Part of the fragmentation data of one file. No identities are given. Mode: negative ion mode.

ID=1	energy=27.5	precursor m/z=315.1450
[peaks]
- (59.013 7)
- (69.033 4)
- (71.013 5)
- (89.023 3)
- (161.097 3)
- (179.107 15)
- (197.118 100)
- (198.121 5)
- (241.108 17)
- (315.145 34)
$$$$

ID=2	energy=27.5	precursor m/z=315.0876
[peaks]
- (59.013 4)
- (65.002 11)
- (71.013 6)
- (123.008 18)
- (134.036 50)
- (135.044 100)
- (136.048 4)
- (149.060 26)
- (149.995 46)
- (151.002 4)
- (152.010 3)
- (183.029 15)
- (239.036 3)
- (267.031 7)
- (282.053 16)
- (285.041 31)
- (297.077 12)
- (300.031 4)
- (300.064 100)
- (301.067 9)
- (315.088 74)
$$$$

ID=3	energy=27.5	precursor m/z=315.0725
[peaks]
- (108.021 100)
- (109.029 38)
- (152.011 63)
- (153.019 22)
- (315.072 15)
$$$$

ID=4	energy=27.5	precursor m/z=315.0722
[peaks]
- (71.013 2)
- (85.028 1)
- (108.021 36)
- (109.029 14)
- (151.039 3)
- (152.011 49)
- (153.019 32)
- (165.019 3)
- (315.072 100)
$$$$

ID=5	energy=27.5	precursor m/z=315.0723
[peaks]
- (70.032 3)
- (108.021 100)
- (109.029 27)
- (152.011 45)
- (153.018 18)
- (315.072 45)
$$$$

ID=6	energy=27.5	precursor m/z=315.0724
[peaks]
- (69.033 3)
- (97.028 3)
- (123.008 4)
- (124.016 16)
- (125.023 63)
- (149.995 31)
- (151.002 2)
- (168.006 68)
- (169.013 5)
- (297.062 9)
- (315.072 100)
$$$$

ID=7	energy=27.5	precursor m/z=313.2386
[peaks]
- (59.013 100)
- (253.218 5)
- (271.228 38)
- (313.239 14)
$$$$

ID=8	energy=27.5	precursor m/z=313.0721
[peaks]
- (121.029 100)
- (122.032 3)
- (181.065 5)
- (225.055 7)
- (313.072 10)
$$$$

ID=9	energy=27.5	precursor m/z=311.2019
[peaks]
- (149.096 100)
- (150.100 4)
- (183.011 10)
- (311.202 54)
$$$$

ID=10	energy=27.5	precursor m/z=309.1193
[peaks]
- (58.005 5)
- (59.013 100)
- (71.013 47)
- (72.992 3)
- (73.028 8)
- (75.007 10)
- (83.012 5)
- (85.028 14)
- (89.023 28)
- (101.023 35)
- (113.023 19)
- (119.034 15)
- (129.055 11)
- (145.050 4)
- (147.065 7)
- (161.045 10)
- (237.061 7)
- (267.109 7)
- (309.119 84)
$$$$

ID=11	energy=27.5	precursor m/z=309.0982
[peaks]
- (71.013 8)
- (73.028 36)
- (99.044 5)
- (115.003 4)
- (119.049 62)
- (133.013 6)
- (134.036 9)
- (145.029 5)
- (145.050 20)
- (163.039 73)
- (163.060 100)
- (193.050 6)
$$$$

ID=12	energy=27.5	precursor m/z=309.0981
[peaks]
- (71.013 5)
- (73.028 39)
- (81.033 5)
- (83.013 4)
- (83.049 4)
- (99.044 7)
- (119.049 69)
- (127.039 3)
- (145.029 7)
- (145.050 26)
- (151.086 3)
- (163.039 100)
- (163.060 91)
$$$$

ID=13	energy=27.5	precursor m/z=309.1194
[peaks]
- (55.018 7)
- (57.033 7)
- (59.013 100)
- (71.013 99)
- (72.992 7)
- (73.028 24)
- (83.013 11)
- (85.028 45)
- (87.007 6)
- (89.023 27)
- (95.012 6)
- (99.008 8)
- (101.023 59)
- (112.010 4)
- (113.023 31)
- (119.034 8)
- (129.018 8)
- (147.065 48)
- (159.029 7)
- (161.045 33)
- (181.086 5)
- (220.016 4)
- (243.915 4)
- (254.300 4)
- (291.196 5)
- (309.119 70)
$$$$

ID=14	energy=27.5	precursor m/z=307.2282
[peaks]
- (96.959 1)
- (307.228 100)
$$$$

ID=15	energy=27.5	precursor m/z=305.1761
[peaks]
- (59.013 5)
- (71.049 35)
- (81.033 3)
- (93.033 4)
- (95.049 20)
- (106.041 3)
- (107.049 3)
- (109.065 17)
- (121.065 6)
- (135.081 9)
- (147.081 4)
- (150.067 2)
- (161.097 2)
- (165.091 13)
- (185.118 4)
- (189.128 15)
- (205.159 11)
- (231.139 3)
- (233.119 6)
- (243.175 11)
- (249.149 15)
- (261.187 3)
- (269.154 3)
- (287.166 76)
- (288.169 6)
- (305.176 100)
$$$$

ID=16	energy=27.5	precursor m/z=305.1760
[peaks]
- (59.013 19)
- (71.049 21)
- (73.028 7)
- (95.049 3)
- (97.065 8)
- (99.044 100)
- (100.048 4)
- (109.065 6)
- (121.065 3)
- (123.081 28)
- (125.060 11)
- (135.081 8)
- (136.052 3)
- (149.096 13)
- (161.133 4)
- (189.128 4)
- (193.124 5)
- (205.123 5)
- (219.139 7)
- (231.139 5)
- (243.175 49)
- (244.178 5)
- (249.150 3)
- (269.155 8)
- (287.165 71)
- (288.169 7)
- (305.176 86)
$$$$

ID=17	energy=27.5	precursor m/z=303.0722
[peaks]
- (57.033 4)
- (59.013 6)
- (71.013 16)
- (73.028 15)
- (85.028 25)
- (87.008 100)
- (95.013 4)
- (103.039 11)
- (113.023 7)
- (115.003 11)
- (157.013 7)
- (175.024 20)
$$$$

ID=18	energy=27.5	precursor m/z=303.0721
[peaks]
- (57.033 4)
- (59.013 5)
- (71.013 18)
- (73.028 11)
- (85.028 24)
- (87.008 100)
- (95.013 4)
- (103.039 8)
- (110.035 10)
- (113.024 6)
- (115.003 11)
- (157.013 7)
- (175.024 18)
- (187.108 3)
- (285.110 6)
$$$$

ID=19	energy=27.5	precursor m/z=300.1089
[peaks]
- (68.013 4)
- (123.032 6)
- (138.055 100)
- (139.059 3)
- (180.066 6)
- (300.109 12)
$$$$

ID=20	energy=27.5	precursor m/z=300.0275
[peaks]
- (108.021 4)
- (148.016 5)
- (199.039 5)
- (215.034 4)
- (227.035 8)
- (243.030 22)
- (255.030 34)
- (256.034 3)
- (271.025 82)
- (272.029 10)
- (300.027 100)
$$$$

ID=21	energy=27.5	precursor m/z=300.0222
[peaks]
- (63.023 2)
- (65.002 2)
- (107.013 4)
- (108.021 2)
- (109.029 3)
- (133.029 3)
- (134.032 3)
- (144.053 2)
- (148.016 3)
- (151.003 4)
- (171.045 2)
- (172.048 3)
- (176.043 2)
- (187.039 2)
- (188.043 2)
- (199.039 5)
- (200.043 8)
- (201.018 2)
- (202.022 3)
- (215.034 3)
- (216.038 3)
- (226.027 2)
- (227.033 5)
- (228.038 4)
- (243.029 14)
- (244.033 5)
- (255.030 19)
- (256.033 2)
- (271.025 48)
- (272.028 54)
- (273.030 3)
- (300.025 100)
$$$$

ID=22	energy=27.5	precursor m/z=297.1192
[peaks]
- (58.005 4)
- (59.013 100)
- (71.013 65)
- (72.992 5)
- (73.028 10)
- (83.013 4)
- (85.028 16)
- (89.023 66)
- (95.013 5)
- (101.023 39)
- (113.023 22)
- (119.034 28)
- (131.034 4)
- (135.065 26)
- (143.034 4)
- (161.045 11)
- (179.056 12)
- (297.119 30)
$$$$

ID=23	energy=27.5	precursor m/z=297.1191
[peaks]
- (55.017 3)
- (58.005 4)
- (59.013 100)
- (71.013 65)
- (72.992 5)
- (73.028 9)
- (75.007 9)
- (83.013 5)
- (85.028 17)
- (87.007 5)
- (89.023 82)
- (95.013 6)
- (99.007 3)
- (101.023 45)
- (113.023 28)
- (119.034 36)
- (135.065 26)
- (143.034 6)
- (149.045 4)
- (161.045 13)
- (179.055 16)
- (297.119 34)
$$$$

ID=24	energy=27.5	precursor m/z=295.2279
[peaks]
- (57.033 1)
- (59.012 2)
- (70.101 2)
- (109.066 1)
- (113.096 2)
- (171.102 6)
- (179.143 1)
- (195.138 18)
- (196.141 1)
- (233.191 1)
- (237.177 1)
- (277.151 1)
- (277.181 19)
- (277.217 23)
- (278.184 2)
- (278.220 1)
- (295.228 100)
$$$$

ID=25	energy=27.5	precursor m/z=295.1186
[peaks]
- (57.033 10)
- (59.012 5)
- (83.049 6)
- (85.028 6)
- (95.049 33)
- (109.028 5)
- (111.044 23)
- (111.080 4)
- (113.060 35)
- (115.039 7)
- (121.065 9)
- (123.080 8)
- (135.081 4)
- (137.060 6)
- (137.096 4)
- (139.075 7)
- (149.024 5)
- (149.096 12)
- (151.075 4)
- (155.070 3)
- (160.016 3)
- (163.039 4)
- (163.112 5)
- (165.091 8)
- (171.117 9)
- (175.039 5)
- (189.128 100)
- (190.131 6)
- (193.050 4)
- (207.138 9)
- (208.037 8)
- (223.061 12)
- (235.062 4)
- (251.129 96)
- (252.132 6)
- (295.118 45)
$$$$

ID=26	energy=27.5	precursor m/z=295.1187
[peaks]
- (57.033 9)
- (59.012 5)
- (83.049 7)
- (85.028 7)
- (93.033 4)
- (95.049 24)
- (109.028 5)
- (111.044 22)
- (113.060 26)
- (115.039 5)
- (121.064 8)
- (123.080 6)
- (133.065 5)
- (134.036 5)
- (135.080 4)
- (137.059 4)
- (139.076 7)
- (149.023 4)
- (149.096 14)
- (160.016 10)
- (161.060 15)
- (163.112 5)
- (165.091 10)
- (171.117 9)
- (175.039 10)
- (189.128 100)
- (190.131 6)
- (191.071 6)
- (193.049 4)
- (207.139 10)
- (208.037 4)
- (223.061 12)
- (235.061 8)
- (251.129 96)
- (252.132 5)
- (295.118 51)
$$$$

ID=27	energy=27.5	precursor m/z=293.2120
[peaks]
- (57.033 2)
- (59.012 2)
- (68.024 1)
- (71.013 1)
- (97.065 1)
- (111.081 1)
- (113.096 2)
- (123.080 1)
- (125.096 1)
- (141.127 1)
- (154.052 1)
- (167.107 1)
- (171.102 1)
- (177.128 1)
- (179.143 1)
- (185.117 3)
- (195.138 12)
- (196.142 1)
- (197.117 1)
- (205.123 1)
- (205.160 1)
- (211.134 1)
- (221.155 1)
- (223.134 7)
- (228.135 1)
- (231.211 1)
- (249.185 1)
- (249.222 1)
- (256.132 2)
- (265.217 1)
- (275.202 8)
- (293.212 100)
$$$$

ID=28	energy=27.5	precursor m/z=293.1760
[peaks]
- (71.013 8)
- (177.091 7)
- (192.115 8)
- (205.123 10)
- (220.146 50)
- (221.154 100)
- (222.158 7)
- (236.105 65)
- (237.109 4)
- (293.177 5)
$$$$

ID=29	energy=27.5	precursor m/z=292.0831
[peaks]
- (59.012 4)
- (69.970 5)
- (102.055 28)
- (117.033 4)
- (119.049 100)
- (120.052 4)
- (128.034 41)
- (145.029 32)
- (146.045 78)
- (163.039 17)
- (176.034 3)
- (202.087 7)
- (204.103 3)
- (230.082 4)
- (248.092 5)
- (274.072 8)
- (292.083 21)
$$$$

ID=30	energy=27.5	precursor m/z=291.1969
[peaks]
- (57.033 2)
- (59.013 3)
- (70.022 2)
- (71.049 2)
- (83.049 1)
- (95.049 1)
- (97.065 1)
- (111.081 15)
- (113.096 1)
- (123.080 1)
- (137.096 1)
- (139.112 1)
- (149.096 1)
- (167.107 2)
- (177.127 2)
- (179.107 2)
- (195.139 9)
- (247.207 4)
- (273.186 2)
- (291.197 100)
$$$$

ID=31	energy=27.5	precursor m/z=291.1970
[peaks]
- (73.028 58)
- (291.197 100)
$$$$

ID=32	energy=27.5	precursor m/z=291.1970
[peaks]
- (59.013 5)
- (73.028 4)
- (97.065 100)
- (98.068 4)
- (183.139 7)
- (193.123 31)
- (211.134 78)
- (212.136 7)
- (263.202 5)
- (273.187 5)
- (291.197 82)
$$$$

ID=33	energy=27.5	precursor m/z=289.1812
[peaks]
- (119.086 100)
- (120.089 5)
- (125.096 18)
- (233.154 5)
- (289.181 74)
$$$$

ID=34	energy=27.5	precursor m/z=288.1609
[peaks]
- (93.033 2)
- (108.044 4)
- (109.029 5)
- (134.024 45)
- (135.032 9)
- (136.039 41)
- (137.024 2)
- (137.043 1)
- (149.047 1)
- (176.035 6)
- (288.161 100)
$$$$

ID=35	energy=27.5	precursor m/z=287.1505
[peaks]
- (151.112 17)
- (169.123 100)
- (170.126 5)
- (195.102 4)
- (213.113 21)
- (287.150 14)
$$$$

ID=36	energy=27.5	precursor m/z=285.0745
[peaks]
- (78.958 47)
- (96.968 100)
- (108.021 64)
- (109.029 11)
- (152.011 34)
- (153.019 14)
$$$$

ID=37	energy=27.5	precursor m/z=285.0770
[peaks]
- (119.049 100)
- (120.053 4)
- (149.995 15)
- (151.003 4)
- (165.019 6)
- (183.029 18)
- (270.053 9)
- (285.077 24)
$$$$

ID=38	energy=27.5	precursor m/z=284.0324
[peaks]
- (107.013 4)
- (132.021 5)
- (135.008 3)
- (183.045 8)
- (185.024 4)
- (211.039 6)
- (211.134 8)
- (227.035 69)
- (228.038 5)
- (255.030 100)
- (256.034 10)
- (284.033 86)
$$$$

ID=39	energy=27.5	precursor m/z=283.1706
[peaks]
- (107.049 100)
- (108.052 3)
- (163.112 95)
- (164.116 5)
- (283.171 83)
$$$$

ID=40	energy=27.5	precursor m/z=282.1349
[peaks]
- (58.028 28)
- (59.013 5)
- (63.023 3)
- (71.013 14)
- (88.039 100)
- (96.992 4)
- (115.003 21)
- (117.033 8)
- (132.029 6)
- (166.123 11)
- (167.107 25)
- (183.045 10)
- (211.039 5)
- (238.145 20)
- (255.030 43)
- (264.125 3)
- (282.135 40)
$$$$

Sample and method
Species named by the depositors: Albizia julibrissin
Acquired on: Q Exactive
Data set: Reference metabolome of Albizia julibrissin, several tissues, redundant spectra removed
